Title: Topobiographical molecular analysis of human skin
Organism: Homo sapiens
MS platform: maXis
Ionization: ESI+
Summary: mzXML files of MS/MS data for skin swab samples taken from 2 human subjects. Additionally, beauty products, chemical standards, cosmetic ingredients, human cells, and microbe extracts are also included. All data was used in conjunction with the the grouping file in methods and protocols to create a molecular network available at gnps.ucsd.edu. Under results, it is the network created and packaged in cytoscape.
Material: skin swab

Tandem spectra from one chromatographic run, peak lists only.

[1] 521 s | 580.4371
115.112(2889)
117.092(998)
173.153(3883)
231.195(1940)
233.174(939)
243.177(979)
269.718(1615)
272.197(1005)
289.236(850)
298.740(1101)
301.217(1038)
327.762(1157)
330.237(721)
568.934(4255)
569.434(5197)
569.936(2616)
571.411(2654)
571.913(1984)
572.415(1246)
577.447(8774)
577.949(10000)
578.450(5918)

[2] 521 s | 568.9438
115.112(3993)
117.091(1849)
173.154(10000)
174.158(1219)
175.132(2521)
214.151(3131)
231.195(6325)
233.174(2543)
234.178(1302)
269.720(3635)
270.218(1807)
272.195(1723)
289.239(3950)
290.237(1302)
298.739(1849)
299.237(1702)
327.763(1219)
328.264(1219)
347.280(1345)
357.286(1366)
405.316(1408)
463.366(1449)

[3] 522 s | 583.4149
115.111(612)
117.092(469)
173.154(1059)
214.155(1059)
243.174(700)
272.201(816)
272.699(424)
571.408(783)
571.916(1114)
572.415(1124)
579.927(4249)
580.428(10000)
580.926(5587)
581.428(2360)

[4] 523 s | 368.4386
140.075(3378)
200.867(3242)
251.063(2567)
366.141(10000)

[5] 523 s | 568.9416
115.113(6419)
117.091(2443)
173.154(10000)
174.162(1763)
176.138(1436)
214.153(2191)
231.197(2166)
233.175(2014)
241.199(1335)
243.178(1133)
249.206(1183)
251.185(1083)
269.719(3273)
272.194(2266)
289.237(2594)
291.217(1914)
298.740(3299)
299.239(1133)
327.763(1335)
328.262(1259)
356.782(1108)
405.320(1537)

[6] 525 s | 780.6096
115.078(4884)
173.155(8138)
175.133(4884)
175.161(4884)
213.160(5116)
214.157(5349)
227.190(4884)
231.189(4884)
233.174(5349)
241.176(6741)
269.716(5582)
327.765(10000)
330.232(4884)
365.132(8836)
377.864(5815)
431.334(4884)
443.881(5349)
582.891(5116)
603.821(5116)
624.896(4884)
715.832(5582)
773.553(5116)

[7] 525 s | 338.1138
107.968(1667)
280.278(2019)
301.177(1667)
338.109(10000)

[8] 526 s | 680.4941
115.071(1021)
157.127(857)
170.084(857)
327.078(4775)
328.078(1224)
337.107(2123)
359.771(857)
365.138(7183)
366.140(1346)
369.226(857)
383.144(1919)
410.271(1143)
439.204(2367)
472.350(939)
491.267(857)
495.257(2654)
495.312(939)
561.298(1021)
607.370(1428)
609.389(898)
663.454(10000)
664.457(3838)

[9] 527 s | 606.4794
117.092(10000)
131.067(3799)
173.153(4198)
200.861(4399)
226.955(4000)
250.903(4198)
265.025(5399)
270.215(5198)
276.910(4399)
298.743(4399)
337.103(6399)
349.260(4601)
365.134(7396)
447.314(4198)
475.302(4000)
515.875(5399)
597.957(10000)
599.450(4198)
600.889(4799)
600.928(4000)
601.430(4000)
604.119(4399)

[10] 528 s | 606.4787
107.966(1866)
115.112(5681)
117.093(2712)
173.154(6105)
199.160(1866)
231.188(1949)
261.200(1866)
269.721(3731)
271.334(2035)
273.970(1866)
279.254(2373)
298.740(2035)
301.716(2288)
327.762(1866)
328.255(2119)
365.144(5681)
387.266(2373)
526.308(1949)
597.951(9323)
598.455(10000)
598.949(4661)
603.909(2459)

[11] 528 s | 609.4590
115.112(1802)
117.089(1531)
173.153(3062)
199.157(1306)
214.166(1081)
232.191(1126)
233.177(1126)
270.220(1891)
337.117(1216)
529.412(2253)
543.894(1262)
597.947(3467)
598.458(2973)
598.964(1171)
599.453(2477)
600.430(2387)
606.399(1442)
606.474(10000)
606.712(1216)
606.972(8875)
607.470(9054)
607.566(1126)

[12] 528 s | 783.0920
115.110(1740)
117.092(2389)
173.154(1336)
175.135(1417)
185.130(1053)
233.173(1012)
277.920(891)
311.300(850)
330.232(971)
347.282(891)
365.136(3117)
403.122(931)
639.443(1053)
750.014(931)
765.161(1053)
772.028(850)
774.107(931)
779.587(1093)
780.215(1012)
780.595(8422)
781.090(10000)
781.484(971)

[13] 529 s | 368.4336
107.966(2381)
129.969(2620)
158.999(2858)
159.999(2262)
212.241(2262)
249.183(2620)
298.898(3097)
366.134(10000)

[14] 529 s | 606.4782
115.111(600)
117.090(682)
173.152(841)
174.156(241)
175.134(406)
231.196(462)
233.174(276)
249.208(303)
269.719(276)
270.220(262)
298.741(406)
444.350(255)
524.445(303)
597.957(2544)
598.455(1703)
598.960(765)
599.463(531)
599.955(400)
600.440(406)
600.937(421)
601.441(262)
606.469(10000)

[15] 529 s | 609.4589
115.078(692)
115.112(1604)
117.092(692)
159.137(567)
173.153(1328)
233.172(664)
241.204(622)
243.175(664)
269.719(747)
301.212(539)
327.759(747)
356.783(595)
369.267(830)
597.957(2268)
598.452(4025)
598.960(2047)
600.429(1715)
600.935(1342)
601.927(581)
606.467(9516)
606.972(10000)
607.473(5809)

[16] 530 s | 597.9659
115.111(4661)
117.092(4479)
141.112(2514)
173.154(10000)
175.134(2330)
214.156(2576)
231.192(5212)
233.176(6255)
234.182(2208)
250.198(2269)
269.719(3865)
272.697(2761)
291.214(2392)
298.737(2454)
299.245(2945)
299.744(2147)
310.225(2514)
327.761(4661)
336.774(2576)
405.322(3127)
415.336(2514)
561.420(2761)

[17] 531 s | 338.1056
141.114(2438)
167.920(2438)
169.084(2438)
287.682(2560)
338.105(10000)

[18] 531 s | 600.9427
115.111(2744)
117.091(2288)
173.154(10000)
174.156(3040)
175.133(3464)
214.155(3857)
231.195(3628)
233.175(4084)
243.177(2810)
269.720(5752)
270.220(2549)
291.212(2026)
301.214(2974)
328.267(1960)
347.280(1896)
349.258(1830)
371.244(1569)
405.322(1666)
524.453(1863)
597.954(6079)
598.455(6406)
598.958(5132)

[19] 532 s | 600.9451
115.112(4478)
117.090(1544)
173.153(10000)
174.156(1406)
175.133(1252)
185.136(1321)
214.154(2727)
231.198(4150)
233.174(2659)
241.202(1527)
243.175(3208)
269.720(4287)
270.222(1818)
272.196(1595)
291.216(1098)
298.742(2590)
301.219(1938)
327.762(1818)
330.235(1149)
597.956(9502)
598.456(8335)
598.961(4956)

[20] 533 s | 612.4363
115.111(603)
173.154(1316)
243.176(697)
272.196(599)
301.219(594)
429.285(410)
600.433(1119)
600.933(845)
601.436(533)
608.947(7929)
609.448(10000)
609.950(5019)
610.451(1915)
612.427(3542)

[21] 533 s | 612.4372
115.112(587)
173.153(1125)
214.156(1033)
243.176(528)
272.198(400)
600.433(665)
600.933(810)
601.437(823)
601.940(603)
608.946(8232)
609.448(10000)
609.949(5171)
610.451(2240)

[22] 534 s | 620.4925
107.965(2627)
115.110(4244)
227.204(2122)
280.182(2223)
283.741(2122)
356.790(2122)
455.195(2122)
576.782(2122)
579.441(2424)
597.929(2223)
598.459(2122)
610.444(2122)
611.961(3838)
612.466(3638)
616.940(2828)
617.424(8488)
617.939(10000)
618.383(3638)
618.426(4344)
618.472(2526)
618.905(4244)
618.953(3333)

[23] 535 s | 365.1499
151.103(5000)
158.961(3335)
165.083(4377)
219.049(5208)
226.952(4377)
243.098(10000)
252.875(3958)

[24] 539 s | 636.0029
115.109(3383)
173.081(3530)
173.153(10000)
231.197(4412)
278.726(3824)
292.188(3383)
298.722(3236)
320.239(3971)
369.252(3530)
449.402(3383)
456.468(3383)
535.290(3236)
607.907(3383)
612.922(3677)
621.437(3383)
626.980(8530)
627.479(8974)
627.974(5441)
628.470(3383)
629.462(3383)
630.425(3824)
634.431(4706)

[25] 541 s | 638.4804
115.111(751)
173.153(1785)
175.135(441)
231.195(765)
270.217(421)
327.766(531)
626.975(1930)
627.476(1082)
627.980(544)
629.454(676)
629.954(462)
635.489(10000)
635.992(8564)
636.490(4238)

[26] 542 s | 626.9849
115.113(2829)
117.092(2603)
173.154(10000)
174.157(2282)
175.134(2190)
185.130(1597)
214.154(1872)
231.197(4885)
233.174(5112)
241.197(2829)
243.177(1506)
269.718(4017)
272.197(1964)
272.697(2282)
289.238(1735)
298.740(6299)
299.246(3287)
327.763(3378)
328.268(1826)
356.784(2327)
366.281(1872)
625.464(2237)

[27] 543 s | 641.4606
115.111(410)
173.154(542)
214.154(473)
231.194(494)
243.175(848)
629.453(932)
629.951(1113)
630.454(452)
637.967(9185)
638.468(10000)
638.969(4568)
639.471(2065)

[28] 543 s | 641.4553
173.153(605)
214.155(453)
272.198(570)
629.452(457)
629.958(465)
630.455(426)
637.967(10000)
638.468(9102)
638.970(3518)
639.470(1289)
641.449(1952)

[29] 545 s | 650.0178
115.110(1227)
116.082(1227)
118.095(1288)
162.980(1227)
173.156(2391)
174.148(1410)
184.886(1472)
267.233(1288)
337.104(5948)
338.108(1595)
445.239(1349)
481.359(1349)
583.866(1288)
606.584(1472)
637.930(1288)
641.490(1595)
643.728(1288)
646.451(4661)
646.942(2085)
647.448(4476)
648.325(1349)
648.429(10000)

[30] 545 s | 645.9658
115.109(3793)
135.045(3793)
173.154(10000)
233.179(6379)
243.212(3965)
251.164(6549)
307.765(3449)
309.211(3793)
337.100(4656)
357.294(3965)
473.742(3449)
498.023(3793)
503.286(3793)
606.436(3621)
609.764(3449)
628.463(3621)
637.445(4137)
641.521(3793)
642.464(6723)
642.947(5691)
643.483(5172)
644.147(5000)

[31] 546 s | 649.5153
115.112(3333)
173.155(3795)
231.194(2500)
337.103(10000)
338.118(2407)
350.238(2130)
365.134(2685)
369.272(2222)
459.344(2407)
463.996(2315)
539.923(2037)
627.474(2037)
638.428(2130)
638.935(3705)
642.483(2130)
645.803(2222)
645.949(9630)
646.456(10000)
646.950(7039)
647.360(2222)
647.462(3240)
647.942(4445)

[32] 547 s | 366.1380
107.968(905)
127.075(864)
135.112(946)
243.100(823)
243.212(823)
261.116(782)
283.151(782)
305.318(946)
366.138(10000)

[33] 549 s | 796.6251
108.087(1219)
110.062(1066)
137.105(1269)
141.110(1979)
190.149(1219)
213.128(1269)
227.202(10000)
228.205(1878)
229.159(1015)
255.194(1167)
266.801(1167)
270.127(1116)
272.695(1066)
273.188(1472)
276.156(1269)
291.214(1167)
337.101(1066)
407.300(1116)
454.860(1167)
667.033(1219)
793.163(1066)
794.515(1320)

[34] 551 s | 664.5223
115.074(10000)
115.114(5559)
117.094(5333)
158.116(6225)
174.163(5113)
199.174(5113)
255.144(6225)
298.736(5559)
331.219(4669)
359.270(5113)
398.271(5559)
403.869(5559)
422.057(4669)
464.892(4669)
530.916(5113)
581.337(4892)
600.962(4669)
645.288(5559)
655.998(7113)
657.494(6005)
660.497(5779)
662.962(6005)

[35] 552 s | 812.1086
101.092(1042)
115.111(1083)
117.091(1333)
173.155(1125)
175.130(1792)
214.125(1208)
231.191(1333)
233.175(2042)
242.843(917)
268.962(1083)
284.817(917)
320.161(958)
327.805(1042)
365.127(1042)
369.791(1250)
429.272(1000)
646.925(917)
808.701(1250)
809.548(1166)
809.616(10000)
809.747(958)
810.119(5498)

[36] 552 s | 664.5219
108.087(4794)
117.091(5341)
118.094(3287)
121.101(3287)
135.117(3150)
173.155(7668)
231.198(3013)
252.900(3013)
268.965(3424)
298.740(3697)
378.270(4247)
379.989(3834)
444.338(3287)
463.478(3287)
564.383(3973)
644.697(3560)
655.998(10000)
656.502(6440)
656.994(9866)
658.470(8354)
658.997(3150)
662.443(3424)

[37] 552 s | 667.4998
115.112(977)
117.091(1003)
145.127(652)
173.154(1203)
174.155(1103)
231.196(652)
243.178(702)
269.709(627)
273.201(677)
356.787(1178)
496.823(652)
507.353(627)
600.723(752)
619.551(677)
655.998(1304)
656.496(2106)
657.008(752)
658.022(1003)
664.351(652)
664.512(10000)
665.010(5840)
665.514(5088)

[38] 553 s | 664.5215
115.075(1925)
115.113(5560)
117.090(7809)
173.153(8231)
175.132(2727)
231.195(6416)
233.176(2140)
269.725(2245)
327.757(2193)
356.783(1497)
385.806(2245)
655.997(10000)
656.498(9840)
657.004(5775)
657.525(2140)
658.474(3530)
658.970(1765)
659.482(1925)
659.987(2032)
662.171(2085)
662.482(1711)
662.830(1818)

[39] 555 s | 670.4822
231.194(559)
658.470(537)
658.974(597)
659.477(439)
666.989(9214)
667.491(10000)
667.991(5420)
668.490(2546)

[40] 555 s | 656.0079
115.112(5529)
117.090(5022)
173.154(10000)
174.158(1182)
175.129(1856)
184.894(1561)
191.159(1182)
231.197(4937)
233.175(5529)
269.722(4218)
272.195(3163)
289.238(3080)
291.219(1688)
298.745(3922)
307.751(1519)
330.239(1983)
330.748(1435)
337.103(2152)
385.804(1688)
465.329(1392)
543.380(1223)
560.912(1645)

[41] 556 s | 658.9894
115.112(2839)
117.089(1770)
173.153(5928)
174.160(1770)
231.197(3621)
232.199(1687)
233.176(3291)
243.172(1810)
269.718(2798)
272.197(1687)
289.232(2756)
298.742(1934)
301.216(1770)
327.753(1770)
328.259(1564)
336.773(1193)
405.326(1317)
424.326(1276)
655.994(6421)
656.495(10000)
656.998(4075)
657.410(1440)

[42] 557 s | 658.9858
115.112(2327)
117.092(2261)
173.154(6567)
214.155(1022)
231.195(2935)
233.175(1935)
241.199(1261)
243.175(1456)
269.717(2588)
270.221(956)
272.197(2108)
289.238(1848)
298.740(3218)
301.215(1000)
327.758(1456)
328.263(1218)
347.275(1022)
388.277(1130)
655.999(10000)
656.498(7998)
656.995(4739)
658.980(4956)

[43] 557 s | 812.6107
97.069(1071)
115.076(1548)
115.113(1469)
171.102(873)
173.150(2222)
175.139(1190)
214.157(1111)
233.179(1707)
365.138(1587)
414.827(873)
561.390(1111)
641.762(833)
669.968(1190)
788.885(912)
791.422(873)
801.103(1428)
801.634(912)
802.158(873)
809.613(7935)
810.112(10000)
810.247(912)
810.615(6704)

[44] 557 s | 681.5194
101.100(912)
109.098(737)
117.092(807)
173.158(1578)
175.159(772)
187.099(912)
233.181(1404)
255.232(1053)
337.106(2913)
365.136(7998)
366.138(1193)
457.297(842)
610.822(807)
656.487(912)
670.521(1509)
677.865(1017)
677.948(1299)
678.451(1404)
678.522(10000)
678.939(772)
679.023(7510)
679.529(3018)

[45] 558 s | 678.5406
107.972(770)
117.091(1472)
173.151(1841)
219.117(770)
255.234(870)
337.107(4181)
338.116(1205)
365.136(7257)
366.141(1773)
367.145(936)
655.980(1205)
670.017(1205)
672.482(870)
673.725(836)
674.978(4617)
675.473(10000)
675.789(870)
675.856(836)
675.973(4348)
676.474(3178)
676.592(970)
676.973(1171)

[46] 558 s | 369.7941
149.064(10000)
301.837(8080)
366.686(8080)
367.142(7308)

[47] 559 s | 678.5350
117.089(1509)
173.154(1595)
174.161(992)
175.133(948)
176.139(1164)
233.176(948)
256.237(1294)
280.269(1725)
301.098(992)
335.885(992)
337.103(6380)
338.108(1552)
365.136(10000)
366.141(2286)
367.145(1164)
512.732(1294)
667.448(1250)
674.982(2631)
675.047(1035)
675.474(4957)
675.972(5865)
676.488(1250)

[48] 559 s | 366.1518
129.987(5835)
134.088(8751)
175.957(8334)
184.889(10000)
216.918(8751)
243.098(6668)
304.148(7918)

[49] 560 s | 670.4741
115.113(4232)
117.090(1727)
173.154(7353)
174.156(2608)
185.134(3305)
214.155(6668)
231.195(3705)
233.173(2380)
243.176(5751)
272.198(3568)
272.700(2344)
289.238(1670)
301.217(2985)
301.720(1555)
429.282(1121)
658.471(1750)
658.975(1475)
666.988(8373)
667.490(10000)
667.991(5614)
668.491(2402)
670.466(6498)

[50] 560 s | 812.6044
115.112(846)
117.084(769)
130.094(769)
173.153(6269)
174.159(1346)
175.138(846)
234.177(1115)
283.259(923)
365.139(1038)
388.786(846)
477.315(923)
485.310(846)
545.371(923)
604.412(846)
669.551(807)
786.006(846)
801.623(1115)
809.613(9151)
809.761(846)
810.113(10000)
810.618(3614)
812.598(7153)

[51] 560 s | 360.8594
105.033(4468)
107.965(806)
123.946(842)
149.018(732)
154.037(769)
162.992(806)
163.076(10000)
164.079(4102)
165.080(732)
190.910(549)
191.896(586)
192.942(1758)
203.179(696)
208.915(769)
239.029(696)
269.151(732)
311.894(842)
326.083(732)
343.155(1208)

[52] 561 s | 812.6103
107.972(878)
115.113(1985)
141.126(954)
173.155(2710)
175.134(764)
231.195(764)
233.180(1641)
289.239(1030)
365.799(878)
367.261(764)
445.315(764)
553.179(801)
628.445(801)
733.316(801)
781.959(840)
801.614(801)
808.641(992)
809.088(801)
809.612(9658)
809.930(840)
810.116(10000)
810.619(4465)

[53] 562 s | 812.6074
117.093(1291)
137.133(662)
173.153(2285)
214.154(761)
217.182(695)
233.191(960)
243.172(794)
291.217(794)
341.891(794)
365.135(5894)
366.141(1423)
405.313(794)
445.315(728)
475.315(695)
555.117(827)
587.359(728)
809.088(827)
809.613(10000)
809.969(794)
810.116(7546)
810.327(728)
810.619(6224)

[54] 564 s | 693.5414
115.111(5868)
117.091(7201)
173.152(4933)
174.155(4933)
214.154(6134)
269.703(3200)
269.729(3200)
289.244(3067)
360.858(5202)
405.321(5067)
435.303(3333)
481.865(4134)
527.858(3067)
649.264(3600)
652.728(3333)
672.456(4134)
682.142(3200)
685.015(10000)
685.520(7336)
686.012(5468)
689.593(3200)
691.882(8402)

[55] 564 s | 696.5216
108.098(854)
115.074(783)
117.091(1531)
173.158(1282)
233.179(854)
247.194(890)
269.719(818)
299.241(1246)
327.781(997)
379.268(818)
405.324(1139)
581.044(890)
685.013(1246)
685.502(1103)
687.995(1032)
688.481(890)
693.532(10000)
694.032(8115)
694.150(997)
694.200(1566)
694.289(818)
694.537(5908)

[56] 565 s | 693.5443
107.968(1667)
115.113(5210)
117.091(10000)
146.113(1806)
153.094(1875)
173.153(7640)
175.135(1667)
231.196(2500)
233.173(2084)
279.225(1736)
289.233(2362)
291.208(1875)
318.889(1736)
323.303(2084)
685.020(7571)
685.521(4030)
686.028(3402)
688.489(2015)
691.509(2362)
691.878(2988)

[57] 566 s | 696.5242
115.111(1006)
117.093(531)
173.152(1453)
175.133(545)
233.173(517)
269.716(517)
685.020(1075)
685.531(824)
687.489(698)
693.532(10000)
693.884(517)
694.036(9805)
694.112(433)
694.241(559)
694.535(5112)

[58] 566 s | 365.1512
107.970(4785)
239.063(4566)
243.101(10000)
244.101(5653)
247.845(6521)
282.894(4347)
289.172(4347)
317.889(5000)
363.295(4785)

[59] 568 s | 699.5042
173.153(695)
696.009(6191)
696.511(10000)
697.015(5713)
697.512(1445)

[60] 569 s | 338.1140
107.969(10000)
114.129(4748)
178.134(5749)
185.893(4748)

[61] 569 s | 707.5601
173.152(721)
233.173(601)
241.189(811)
260.892(571)
282.821(630)
282.951(660)
284.806(1171)
291.221(630)
327.762(811)
365.137(10000)
366.139(1921)
392.255(751)
400.970(660)
623.481(601)
700.248(630)
703.508(721)
703.988(2703)
704.502(2612)
704.993(961)
705.239(781)
705.491(931)
706.006(931)

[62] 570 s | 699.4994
173.154(610)
687.497(413)
696.010(7212)
696.510(10000)
697.012(6055)
697.514(2313)
699.492(2275)

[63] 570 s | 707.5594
117.091(2075)
118.092(755)
157.120(830)
175.135(944)
251.127(717)
268.815(755)
323.303(755)
365.137(10000)
366.139(3020)
367.138(3020)
386.297(868)
445.319(792)
466.307(981)
579.345(755)
695.552(792)
697.987(755)
699.039(830)
703.995(1774)
704.310(906)
704.500(3735)
705.000(3396)
705.491(1434)
